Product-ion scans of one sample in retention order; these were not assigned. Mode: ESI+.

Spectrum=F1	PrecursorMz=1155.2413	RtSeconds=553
|| mz || int ||
|| 226.9528 || 17 ||
|| 241.0905 || 22 ||
|| 299.0636 || 23 ||
|| 300.8999 || 17 ||
|| 301.0511 || 30 ||
|| 357.0735 || 22 ||
|| 373.1122 || 17 ||
|| 374.0954 || 15 ||
|| 415.0366 || 23 ||
|| 640.0998 || 20 ||
|| 766.5157 || 16 ||
|| 1153.1852 || 20 ||
|| 1153.2750 || 28 ||
|| 1155.2404 || 999 ||

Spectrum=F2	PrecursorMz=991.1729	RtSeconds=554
|| mz || int ||
|| 192.0862 || 35 ||
|| 226.9389 || 73 ||
|| 299.0616 || 59 ||
|| 355.0620 || 55 ||
|| 360.8427 || 36 ||
|| 648.2453 || 36 ||
|| 784.4942 || 58 ||
|| 855.2169 || 36 ||
|| 858.2040 || 38 ||
|| 987.1873 || 48 ||
|| 987.2387 || 121 ||
|| 988.2275 || 83 ||
|| 989.2013 || 204 ||
|| 991.1779 || 999 ||

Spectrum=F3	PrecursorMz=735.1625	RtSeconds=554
|| mz || int ||
|| 226.9502 || 11 ||
|| 270.9763 || 7 ||
|| 299.0690 || 9 ||
|| 357.0632 || 6 ||
|| 371.0879 || 6 ||
|| 420.9734 || 9 ||
|| 675.0943 || 7 ||
|| 676.1036 || 7 ||
|| 693.0545 || 11 ||
|| 693.1187 || 17 ||
|| 693.4453 || 6 ||
|| 694.1317 || 9 ||
|| 695.1080 || 7 ||
|| 735.1631 || 999 ||

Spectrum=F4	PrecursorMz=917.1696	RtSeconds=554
|| mz || int ||
|| 226.9498 || 43 ||
|| 855.1969 || 40 ||
|| 857.2032 || 52 ||
|| 915.1764 || 861 ||
|| 917.1688 || 999 ||

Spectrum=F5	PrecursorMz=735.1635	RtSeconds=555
|| mz || int ||
|| 119.0828 || 9 ||
|| 224.0628 || 7 ||
|| 225.0342 || 11 ||
|| 301.0643 || 8 ||
|| 355.0809 || 8 ||
|| 360.0296 || 7 ||
|| 417.0229 || 8 ||
|| 639.0837 || 7 ||
|| 693.0199 || 12 ||
|| 693.0567 || 8 ||
|| 693.1270 || 24 ||
|| 694.1126 || 12 ||
|| 695.1213 || 15 ||
|| 735.1647 || 999 ||

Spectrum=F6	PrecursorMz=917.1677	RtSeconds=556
|| mz || int ||
|| 541.1174 || 43 ||
|| 542.1241 || 58 ||
|| 855.2052 || 662 ||
|| 856.1097 || 142 ||
|| 856.2089 || 862 ||
|| 857.0328 || 53 ||
|| 857.2090 || 982 ||
|| 858.2077 || 432 ||
|| 859.2092 || 286 ||
|| 860.1935 || 92 ||
|| 861.2079 || 72 ||
|| 915.0189 || 62 ||
|| 915.1758 || 849 ||
|| 917.1772 || 999 ||

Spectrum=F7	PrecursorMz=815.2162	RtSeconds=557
|| mz || int ||
|| 167.0553 || 371 ||
|| 221.0847 || 122 ||
|| 225.0428 || 239 ||
|| 239.0941 || 614 ||
|| 240.0957 || 132 ||
|| 285.0087 || 294 ||
|| 299.0605 || 786 ||
|| 300.0622 || 203 ||
|| 301.0587 || 117 ||
|| 355.0685 || 999 ||
|| 356.0698 || 322 ||
|| 357.0670 || 190 ||
|| 359.0270 || 330 ||
|| 415.0353 || 174 ||

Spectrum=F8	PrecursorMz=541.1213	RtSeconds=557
|| mz || int ||
|| 300.0681 || 6 ||
|| 541.1204 || 999 ||

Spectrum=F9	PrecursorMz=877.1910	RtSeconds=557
|| mz || int ||
|| 211.0201 || 61 ||
|| 359.0561 || 301 ||
|| 360.0581 || 67 ||
|| 433.0751 || 306 ||
|| 434.0735 || 98 ||
|| 467.1003 || 413 ||
|| 468.1021 || 169 ||
|| 469.1013 || 98 ||
|| 541.1204 || 999 ||
|| 542.1221 || 463 ||
|| 543.1191 || 300 ||
|| 544.1227 || 80 ||
|| 615.1412 || 130 ||
|| 616.1426 || 70 ||

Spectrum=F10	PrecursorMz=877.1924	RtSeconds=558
|| mz || int ||
|| 359.0540 || 365 ||
|| 360.0570 || 68 ||
|| 433.0739 || 278 ||
|| 434.0745 || 90 ||
|| 435.0748 || 64 ||
|| 467.1019 || 399 ||
|| 468.1005 || 190 ||
|| 469.1005 || 100 ||
|| 541.1207 || 999 ||
|| 542.1213 || 498 ||
|| 543.1171 || 313 ||
|| 544.1191 || 112 ||
|| 615.1384 || 125 ||
|| 616.1386 || 76 ||

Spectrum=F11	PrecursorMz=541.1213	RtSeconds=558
|| mz || int ||
|| 200.9544 || 17 ||
|| 225.0675 || 8 ||
|| 226.9506 || 8 ||
|| 227.0409 || 10 ||
|| 252.2567 || 9 ||
|| 264.1501 || 8 ||
|| 264.2693 || 59 ||
|| 265.2592 || 15 ||
|| 265.2766 || 18 ||
|| 301.0536 || 23 ||
|| 350.2654 || 9 ||
|| 368.9963 || 8 ||
|| 538.6006 || 9 ||
|| 541.1185 || 999 ||

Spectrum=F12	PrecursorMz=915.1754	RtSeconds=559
|| mz || int ||
|| 299.0424 || 9 ||
|| 299.0696 || 13 ||
|| 355.0677 || 14 ||
|| 360.0316 || 9 ||
|| 415.0239 || 9 ||
|| 855.2121 || 193 ||
|| 856.0443 || 9 ||
|| 856.2118 || 183 ||
|| 857.2078 || 137 ||
|| 858.0823 || 9 ||
|| 858.2036 || 78 ||
|| 859.2073 || 44 ||
|| 860.2131 || 19 ||
|| 915.1783 || 999 ||

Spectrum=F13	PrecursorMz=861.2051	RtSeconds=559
|| mz || int ||
|| 857.2072 || 780 ||
|| 858.2067 || 999 ||
|| 859.2043 || 782 ||
|| 861.2022 || 158 ||

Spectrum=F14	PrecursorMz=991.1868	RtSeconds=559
|| mz || int ||
|| 359.0547 || 45 ||
|| 433.0798 || 47 ||
|| 541.1264 || 81 ||
|| 855.2084 || 999 ||
|| 856.0917 || 84 ||
|| 856.2131 || 796 ||
|| 857.2073 || 725 ||
|| 858.2118 || 260 ||
|| 859.2164 || 140 ||
|| 991.1873 || 180 ||

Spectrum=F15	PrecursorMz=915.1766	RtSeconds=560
|| mz || int ||
|| 299.0623 || 10 ||
|| 355.0680 || 17 ||
|| 356.0609 || 9 ||
|| 357.0654 || 18 ||
|| 417.0291 || 9 ||
|| 541.1229 || 9 ||
|| 781.1735 || 12 ||
|| 855.2092 || 149 ||
|| 856.2141 || 150 ||
|| 857.2076 || 140 ||
|| 858.2097 || 79 ||
|| 859.1985 || 36 ||
|| 860.2127 || 9 ||
|| 915.1758 || 999 ||

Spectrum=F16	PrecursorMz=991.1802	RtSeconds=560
|| mz || int ||
|| 359.0554 || 55 ||
|| 433.0782 || 83 ||
|| 541.1267 || 195 ||
|| 806.4529 || 64 ||
|| 855.2039 || 894 ||
|| 856.1077 || 110 ||
|| 856.2128 || 972 ||
|| 857.2073 || 999 ||
|| 858.1985 || 260 ||
|| 859.1635 || 99 ||
|| 859.2128 || 132 ||
|| 860.1940 || 57 ||
|| 877.1942 || 50 ||
|| 991.1721 || 437 ||

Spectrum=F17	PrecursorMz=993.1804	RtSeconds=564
|| mz || int ||
|| 226.9472 || 81 ||
|| 252.8825 || 101 ||
|| 560.5057 || 105 ||
|| 855.2157 || 999 ||
|| 856.0577 || 105 ||
|| 856.2144 || 819 ||
|| 857.1193 || 134 ||
|| 857.2094 || 815 ||
|| 858.0327 || 84 ||
|| 858.1960 || 472 ||
|| 859.2018 || 312 ||
|| 860.1799 || 91 ||
|| 990.2334 || 103 ||
|| 991.1882 || 974 ||

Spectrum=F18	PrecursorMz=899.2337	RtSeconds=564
|| mz || int ||
|| 158.9643 || 411 ||
|| 163.1136 || 100 ||
|| 167.0590 || 158 ||
|| 226.9518 || 999 ||
|| 294.9273 || 105 ||
|| 299.0549 || 116 ||
|| 301.0554 || 72 ||
|| 355.0606 || 120 ||
|| 356.0728 || 80 ||
|| 357.0690 || 97 ||
|| 373.0827 || 64 ||
|| 560.4924 || 91 ||
|| 560.5361 || 88 ||
|| 899.2288 || 910 ||

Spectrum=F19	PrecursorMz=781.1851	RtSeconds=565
|| mz || int ||
|| 167.0534 || 29 ||
|| 184.0699 || 56 ||
|| 223.0507 || 26 ||
|| 224.0663 || 23 ||
|| 297.0769 || 25 ||
|| 299.0604 || 36 ||
|| 347.1830 || 21 ||
|| 355.0685 || 26 ||
|| 359.0251 || 46 ||
|| 373.0761 || 39 ||
|| 560.5035 || 21 ||
|| 714.9705 || 22 ||
|| 779.2278 || 69 ||
|| 781.1871 || 999 ||

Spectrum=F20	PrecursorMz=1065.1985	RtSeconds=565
|| mz || int ||
|| 158.9627 || 36 ||
|| 167.0593 || 58 ||
|| 223.0766 || 38 ||
|| 226.9504 || 100 ||
|| 356.0612 || 33 ||
|| 435.0819 || 35 ||
|| 470.1247 || 35 ||
|| 684.0246 || 35 ||
|| 856.1821 || 49 ||
|| 857.1852 || 123 ||
|| 858.2135 || 34 ||
|| 859.2192 || 79 ||
|| 1063.2029 || 38 ||
|| 1065.1932 || 999 ||

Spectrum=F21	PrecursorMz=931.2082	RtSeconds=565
|| mz || int ||
|| 95.0608 || 16 ||
|| 167.0576 || 39 ||
|| 226.9546 || 22 ||
|| 227.0446 || 22 ||
|| 240.0945 || 20 ||
|| 357.0599 || 26 ||
|| 543.1204 || 20 ||
|| 557.1477 || 17 ||
|| 671.9678 || 16 ||
|| 794.6015 || 21 ||
|| 795.6064 || 21 ||
|| 928.1758 || 25 ||
|| 929.2275 || 37 ||
|| 931.2080 || 999 ||

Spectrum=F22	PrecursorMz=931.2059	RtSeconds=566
|| mz || int ||
|| 135.0243 || 13 ||
|| 226.9370 || 14 ||
|| 285.0346 || 15 ||
|| 300.0495 || 13 ||
|| 359.0320 || 11 ||
|| 560.4474 || 13 ||
|| 773.0955 || 30 ||
|| 774.0819 || 22 ||
|| 775.0947 || 12 ||
|| 794.6082 || 19 ||
|| 795.6453 || 24 ||
|| 914.2275 || 12 ||
|| 929.2285 || 28 ||
|| 931.2052 || 999 ||

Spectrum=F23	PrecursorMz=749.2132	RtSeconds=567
|| mz || int ||
|| 225.0406 || 16 ||
|| 299.0623 || 27 ||
|| 300.0619 || 18 ||
|| 301.0642 || 16 ||
|| 355.0690 || 23 ||
|| 356.0718 || 31 ||
|| 357.0679 || 26 ||
|| 359.0278 || 25 ||
|| 360.0249 || 18 ||
|| 361.0212 || 28 ||
|| 371.1008 || 12 ||
|| 430.0965 || 14 ||
|| 431.0811 || 23 ||
|| 749.2166 || 999 ||

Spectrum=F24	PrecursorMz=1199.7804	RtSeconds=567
|| mz || int ||
|| 541.1421 || 20 ||
|| 904.0653 || 20 ||
|| 1197.7977 || 23 ||
|| 1199.7788 || 999 ||

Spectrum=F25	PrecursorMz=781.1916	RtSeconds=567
|| mz || int ||
|| 146.9825 || 40 ||
|| 150.0421 || 28 ||
|| 184.0762 || 64 ||
|| 285.0165 || 28 ||
|| 299.0504 || 45 ||
|| 355.0707 || 49 ||
|| 357.0569 || 40 ||
|| 358.9596 || 36 ||
|| 359.0301 || 36 ||
|| 613.7284 || 28 ||
|| 742.5248 || 35 ||
|| 777.0803 || 42 ||
|| 781.1934 || 999 ||

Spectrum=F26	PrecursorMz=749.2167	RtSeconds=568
|| mz || int ||
|| 223.0631 || 14 ||
|| 225.0405 || 14 ||
|| 285.0049 || 14 ||
|| 299.0617 || 21 ||
|| 300.0645 || 18 ||
|| 301.0576 || 25 ||
|| 355.0663 || 37 ||
|| 356.0673 || 25 ||
|| 357.0682 || 41 ||
|| 359.0278 || 39 ||
|| 360.0298 || 29 ||
|| 361.0225 || 32 ||
|| 431.0902 || 16 ||
|| 749.2164 || 999 ||

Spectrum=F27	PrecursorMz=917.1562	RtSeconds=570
|| mz || int ||
|| 856.2161 || 12 ||
|| 914.9785 || 11 ||
|| 915.0173 || 11 ||
|| 915.1725 || 237 ||
|| 917.1582 || 999 ||

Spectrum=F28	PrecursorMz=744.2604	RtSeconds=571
|| mz || int ||
|| 167.0542 || 747 ||
|| 223.0633 || 202 ||
|| 225.0421 || 372 ||
|| 239.0944 || 601 ||
|| 240.0958 || 163 ||
|| 285.0097 || 224 ||
|| 299.0610 || 999 ||
|| 300.0627 || 302 ||
|| 301.0537 || 165 ||
|| 355.0704 || 524 ||
|| 356.0717 || 218 ||
|| 359.0294 || 693 ||
|| 360.0249 || 279 ||
|| 429.0891 || 138 ||

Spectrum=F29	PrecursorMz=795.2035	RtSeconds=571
|| mz || int ||
|| 237.0791 || 33 ||
|| 238.0812 || 26 ||
|| 239.0777 || 31 ||
|| 285.0138 || 19 ||
|| 299.0639 || 39 ||
|| 300.0587 || 26 ||
|| 301.0537 || 16 ||
|| 355.0690 || 29 ||
|| 356.0710 || 32 ||
|| 357.0651 || 28 ||
|| 358.0764 || 15 ||
|| 359.0348 || 21 ||
|| 360.0298 || 16 ||
|| 795.2026 || 999 ||

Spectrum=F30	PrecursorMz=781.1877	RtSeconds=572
|| mz || int ||
|| 121.9731 || 9 ||
|| 147.0669 || 12 ||
|| 167.0628 || 8 ||
|| 224.0583 || 7 ||
|| 239.0900 || 14 ||
|| 265.0977 || 9 ||
|| 299.0576 || 9 ||
|| 355.0781 || 9 ||
|| 356.0609 || 8 ||
|| 359.0287 || 8 ||
|| 614.4433 || 11 ||
|| 645.4982 || 8 ||
|| 765.1929 || 7 ||
|| 781.1868 || 999 ||

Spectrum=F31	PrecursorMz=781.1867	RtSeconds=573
|| mz || int ||
|| 167.0328 || 11 ||
|| 167.0662 || 11 ||
|| 168.0525 || 17 ||
|| 184.0711 || 16 ||
|| 200.9497 || 22 ||
|| 226.9446 || 12 ||
|| 239.0929 || 21 ||
|| 357.0655 || 12 ||
|| 373.0912 || 11 ||
|| 395.3177 || 10 ||
|| 461.9514 || 11 ||
|| 778.6031 || 15 ||
|| 779.6281 || 10 ||
|| 781.1862 || 999 ||

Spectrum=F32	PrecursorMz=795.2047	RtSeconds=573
|| mz || int ||
|| 216.9225 || 34 ||
|| 223.0599 || 29 ||
|| 237.0809 || 61 ||
|| 239.0850 || 33 ||
|| 299.0593 || 29 ||
|| 300.0586 || 25 ||
|| 355.0707 || 65 ||
|| 356.0602 || 45 ||
|| 357.0508 || 29 ||
|| 361.0331 || 26 ||
|| 447.1101 || 30 ||
|| 560.4704 || 33 ||
|| 793.2297 || 61 ||
|| 795.2006 || 999 ||

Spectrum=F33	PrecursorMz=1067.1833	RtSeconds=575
|| mz || int ||
|| 135.0211 || 77 ||
|| 158.9622 || 67 ||
|| 216.9213 || 83 ||
|| 226.9499 || 222 ||
|| 294.9237 || 60 ||
|| 699.0545 || 64 ||
|| 795.6098 || 74 ||
|| 808.4887 || 76 ||
|| 975.1656 || 56 ||
|| 1063.2314 || 106 ||
|| 1064.2084 || 94 ||
|| 1065.0494 || 62 ||
|| 1065.1901 || 999 ||
|| 1067.1906 || 876 ||

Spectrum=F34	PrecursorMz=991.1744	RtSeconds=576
|| mz || int ||
|| 218.9084 || 94 ||
|| 223.0545 || 67 ||
|| 226.9430 || 172 ||
|| 565.0828 || 98 ||
|| 855.1094 || 103 ||
|| 855.2098 || 137 ||
|| 856.1345 || 66 ||
|| 856.2132 || 186 ||
|| 857.1806 || 80 ||
|| 857.2161 || 88 ||
|| 858.2092 || 109 ||
|| 988.8296 || 63 ||
|| 989.1909 || 699 ||
|| 991.1699 || 999 ||

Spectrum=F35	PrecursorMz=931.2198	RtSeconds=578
|| mz || int ||
|| 929.2267 || 909 ||
|| 931.2214 || 999 ||

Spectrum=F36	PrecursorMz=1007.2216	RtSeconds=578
|| mz || int ||
|| 1004.1909 || 62 ||
|| 1005.0419 || 54 ||
|| 1005.2227 || 931 ||
|| 1007.2205 || 999 ||

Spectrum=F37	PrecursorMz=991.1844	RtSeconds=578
|| mz || int ||
|| 226.9475 || 52 ||
|| 855.1971 || 44 ||
|| 856.2164 || 55 ||
|| 929.2318 || 238 ||
|| 930.2255 || 246 ||
|| 931.1205 || 48 ||
|| 931.2295 || 265 ||
|| 932.2093 || 134 ||
|| 933.2405 || 75 ||
|| 934.2425 || 39 ||
|| 987.1435 || 35 ||
|| 989.1927 || 782 ||
|| 991.1885 || 999 ||

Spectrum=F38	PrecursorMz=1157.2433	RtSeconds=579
|| mz || int ||
|| 433.0703 || 256 ||
|| 434.0764 || 161 ||
|| 467.1025 || 350 ||
|| 468.1037 || 237 ||
|| 469.0979 || 160 ||
|| 507.0917 || 187 ||
|| 529.0751 || 199 ||
|| 541.1186 || 999 ||
|| 542.1203 || 497 ||
|| 543.1240 || 351 ||
|| 544.1225 || 135 ||
|| 1155.2150 || 204 ||
|| 1155.2382 || 191 ||
|| 1157.2596 || 204 ||

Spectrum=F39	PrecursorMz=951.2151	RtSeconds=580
|| mz || int ||
|| 433.0760 || 357 ||
|| 434.0764 || 108 ||
|| 435.0709 || 82 ||
|| 467.1019 || 315 ||
|| 468.1058 || 120 ||
|| 469.1053 || 80 ||
|| 507.0953 || 151 ||
|| 541.1227 || 999 ||
|| 542.1219 || 470 ||
|| 543.1198 || 321 ||
|| 544.1219 || 88 ||
|| 615.1445 || 190 ||
|| 616.1432 || 135 ||
|| 617.1417 || 90 ||

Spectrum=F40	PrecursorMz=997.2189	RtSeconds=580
|| mz || int ||
|| 433.0753 || 496 ||
|| 434.0761 || 162 ||
|| 467.1060 || 281 ||
|| 507.0967 || 209 ||
|| 541.1214 || 999 ||
|| 542.1235 || 506 ||
|| 543.1213 || 303 ||
|| 615.1390 || 233 ||
|| 616.1432 || 141 ||
|| 929.2300 || 692 ||
|| 930.2307 || 597 ||
|| 931.2332 || 512 ||
|| 932.2286 || 269 ||
|| 933.2352 || 113 ||

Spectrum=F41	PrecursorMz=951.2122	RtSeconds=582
|| mz || int ||
|| 359.0552 || 75 ||
|| 433.0748 || 400 ||
|| 434.0765 || 109 ||
|| 435.0725 || 77 ||
|| 467.1006 || 364 ||
|| 468.0995 || 125 ||
|| 469.1015 || 77 ||
|| 507.0962 || 127 ||
|| 541.1209 || 999 ||
|| 542.1230 || 480 ||
|| 543.1206 || 281 ||
|| 615.1412 || 200 ||
|| 616.1379 || 115 ||
|| 617.1346 || 75 ||

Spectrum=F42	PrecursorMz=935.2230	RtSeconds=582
|| mz || int ||
|| 931.2278 || 744 ||
|| 932.2278 || 999 ||
|| 933.2267 || 691 ||
|| 935.2263 || 134 ||

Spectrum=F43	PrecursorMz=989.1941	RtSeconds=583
|| mz || int ||
|| 223.0567 || 19 ||
|| 371.1072 || 15 ||
|| 433.0690 || 15 ||
|| 541.1079 || 20 ||
|| 856.2050 || 21 ||
|| 929.0572 || 20 ||
|| 929.2317 || 291 ||
|| 930.0820 || 41 ||
|| 930.2217 || 232 ||
|| 931.2257 || 253 ||
|| 932.2099 || 125 ||
|| 933.2278 || 76 ||
|| 934.2297 || 39 ||
|| 989.1938 || 999 ||

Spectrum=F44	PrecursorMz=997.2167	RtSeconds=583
|| mz || int ||
|| 433.0748 || 511 ||
|| 434.0744 || 229 ||
|| 467.0990 || 307 ||
|| 507.0910 || 213 ||
|| 541.1193 || 999 ||
|| 542.1218 || 440 ||
|| 543.1183 || 292 ||
|| 615.1407 || 235 ||
|| 616.1429 || 136 ||
|| 929.2310 || 587 ||
|| 930.2275 || 581 ||
|| 931.2263 || 456 ||
|| 932.2241 || 222 ||
|| 993.1896 || 250 ||

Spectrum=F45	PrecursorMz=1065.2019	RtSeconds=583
|| mz || int ||
|| 433.0780 || 79 ||
|| 467.0932 || 43 ||
|| 507.0845 || 45 ||
|| 541.1183 || 104 ||
|| 542.1205 || 81 ||
|| 929.2303 || 999 ||
|| 930.0539 || 55 ||
|| 930.2284 || 798 ||
|| 931.2245 || 665 ||
|| 932.2245 || 391 ||
|| 933.2266 || 136 ||
|| 934.2244 || 52 ||
|| 1065.1992 || 173 ||

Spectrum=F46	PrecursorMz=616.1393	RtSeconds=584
|| mz || int ||
|| 167.0565 || 40 ||
|| 240.0967 || 79 ||
|| 241.0918 || 64 ||
|| 286.0045 || 42 ||
|| 299.0618 || 61 ||
|| 300.0599 || 39 ||
|| 301.0608 || 74 ||
|| 355.0767 || 38 ||
|| 356.0697 || 47 ||
|| 357.0669 || 109 ||
|| 358.0629 || 66 ||
|| 359.0638 || 52 ||
|| 421.9915 || 39 ||
|| 616.1381 || 999 ||

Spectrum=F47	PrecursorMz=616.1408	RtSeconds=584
|| mz || int ||
|| 167.0572 || 73 ||
|| 239.0910 || 95 ||
|| 240.0987 || 63 ||
|| 241.0880 || 75 ||
|| 287.0072 || 71 ||
|| 288.0089 || 52 ||
|| 299.0594 || 46 ||
|| 300.0680 || 40 ||
|| 301.0591 || 72 ||
|| 356.0717 || 40 ||
|| 357.0677 || 105 ||
|| 358.0688 || 84 ||
|| 359.0534 || 43 ||
|| 616.1382 || 999 ||

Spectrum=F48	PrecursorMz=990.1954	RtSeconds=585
|| mz || int ||
|| 240.0959 || 16 ||
|| 356.0642 || 14 ||
|| 357.0627 || 14 ||
|| 541.1135 || 14 ||
|| 639.0366 || 16 ||
|| 929.2245 || 176 ||
|| 930.2326 || 161 ||
|| 931.2209 || 140 ||
|| 932.1870 || 57 ||
|| 932.2285 || 80 ||
|| 933.2274 || 51 ||
|| 934.2596 || 16 ||
|| 935.2164 || 17 ||
|| 990.1960 || 999 ||

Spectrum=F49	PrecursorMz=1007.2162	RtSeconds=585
|| mz || int ||
|| 101.0615 || 58 ||
|| 158.9664 || 37 ||
|| 226.9528 || 80 ||
|| 359.0399 || 30 ||
|| 433.0698 || 29 ||
|| 493.0358 || 40 ||
|| 541.1197 || 28 ||
|| 749.1232 || 30 ||
|| 808.4889 || 27 ||
|| 840.6209 || 31 ||
|| 1004.2374 || 31 ||
|| 1005.0482 || 30 ||
|| 1005.2259 || 613 ||
|| 1007.2200 || 999 ||

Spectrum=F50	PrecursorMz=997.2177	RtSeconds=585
|| mz || int ||
|| 433.0750 || 433 ||
|| 434.0768 || 172 ||
|| 467.1021 || 391 ||
|| 507.0908 || 193 ||
|| 541.1188 || 999 ||
|| 542.1228 || 440 ||
|| 543.1185 || 285 ||
|| 615.1467 || 182 ||
|| 929.2264 || 519 ||
|| 930.2302 || 416 ||
|| 931.2316 || 415 ||
|| 932.2198 || 213 ||
|| 993.2029 || 336 ||
|| 994.1865 || 334 ||

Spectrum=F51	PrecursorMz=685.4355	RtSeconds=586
|| mz || int ||
|| 237.0796 || 6 ||
|| 685.4351 || 999 ||

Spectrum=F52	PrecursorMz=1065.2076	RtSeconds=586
|| mz || int ||
|| 433.0783 || 92 ||
|| 467.0909 || 52 ||
|| 541.1181 || 156 ||
|| 542.1238 || 46 ||
|| 543.1071 || 49 ||
|| 929.2260 || 999 ||
|| 930.2304 || 828 ||
|| 931.2351 || 845 ||
|| 932.2204 || 431 ||
|| 933.1647 || 66 ||
|| 933.2280 || 154 ||
|| 934.2563 || 53 ||
|| 1063.2434 || 61 ||
|| 1065.2065 || 174 ||

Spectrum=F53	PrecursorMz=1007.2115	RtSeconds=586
|| mz || int ||
|| 101.0708 || 41 ||
|| 226.9534 || 76 ||
|| 285.0443 || 29 ||
|| 685.4474 || 37 ||
|| 1004.9882 || 40 ||
|| 1005.0792 || 72 ||
|| 1005.2313 || 690 ||
|| 1007.2181 || 999 ||

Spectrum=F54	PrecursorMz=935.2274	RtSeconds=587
|| mz || int ||
|| 931.2308 || 825 ||
|| 932.0276 || 41 ||
|| 932.2266 || 999 ||
|| 933.2241 || 765 ||
|| 935.2204 || 198 ||

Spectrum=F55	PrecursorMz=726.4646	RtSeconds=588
|| mz || int ||
|| 685.4349 || 999 ||
|| 686.4385 || 458 ||
|| 687.4412 || 114 ||

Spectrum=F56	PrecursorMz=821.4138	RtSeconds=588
|| mz || int ||
|| 156.1438 || 42 ||
|| 158.9613 || 139 ||
|| 167.0519 || 55 ||
|| 223.0567 || 49 ||
|| 226.9503 || 151 ||
|| 285.0098 || 45 ||
|| 355.0659 || 73 ||
|| 615.4779 || 47 ||
|| 666.5068 || 45 ||
|| 685.4326 || 999 ||
|| 686.3055 || 49 ||
|| 686.4401 || 485 ||
|| 687.4397 || 114 ||

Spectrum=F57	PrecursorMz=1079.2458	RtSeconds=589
|| mz || int ||
|| 216.9226 || 53 ||
|| 226.9523 || 51 ||
|| 355.0681 || 34 ||
|| 359.0256 || 20 ||
|| 371.0977 || 18 ||
|| 373.0755 || 22 ||
|| 415.0356 || 23 ||
|| 421.2284 || 30 ||
|| 541.1290 || 25 ||
|| 565.0879 || 18 ||
|| 808.4646 || 28 ||
|| 929.1509 || 21 ||
|| 1077.2299 || 21 ||
|| 1079.2469 || 999 ||

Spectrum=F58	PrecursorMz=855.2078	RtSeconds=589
|| mz || int ||
|| 167.0593 || 40 ||
|| 194.1118 || 20 ||
|| 239.0912 || 28 ||
|| 241.0893 || 22 ||
|| 299.0660 || 36 ||
|| 300.0699 || 20 ||
|| 356.0581 || 21 ||
|| 615.5106 || 24 ||
|| 616.5043 || 22 ||
|| 685.4182 || 29 ||
|| 851.6522 || 29 ||
|| 853.1603 || 26 ||
|| 853.2182 || 41 ||
|| 855.2049 || 999 ||

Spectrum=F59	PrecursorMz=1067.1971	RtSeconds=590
|| mz || int ||
|| 226.9464 || 150 ||
|| 433.0645 || 83 ||
|| 541.1177 || 86 ||
|| 542.1218 || 73 ||
|| 929.0631 || 103 ||
|| 929.2261 || 999 ||
|| 930.2229 || 557 ||
|| 931.2169 || 569 ||
|| 932.2333 || 462 ||
|| 933.1995 || 139 ||
|| 933.2378 || 139 ||
|| 934.2245 || 94 ||
|| 1065.1998 || 306 ||
|| 1067.1969 || 655 ||

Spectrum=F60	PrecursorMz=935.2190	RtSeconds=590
|| mz || int ||
|| 226.9518 || 66 ||
|| 931.2211 || 754 ||
|| 932.0572 || 74 ||
|| 932.2239 || 999 ||
|| 933.2134 || 821 ||
|| 935.2120 || 194 ||

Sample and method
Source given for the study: animalia
Mass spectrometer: maXis
Preparation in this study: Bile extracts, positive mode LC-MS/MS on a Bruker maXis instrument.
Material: bile
Method: positive mode LC-MS/MS, maXis
Study: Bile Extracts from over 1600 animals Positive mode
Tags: Bile Acids, Animals, Bile Salts
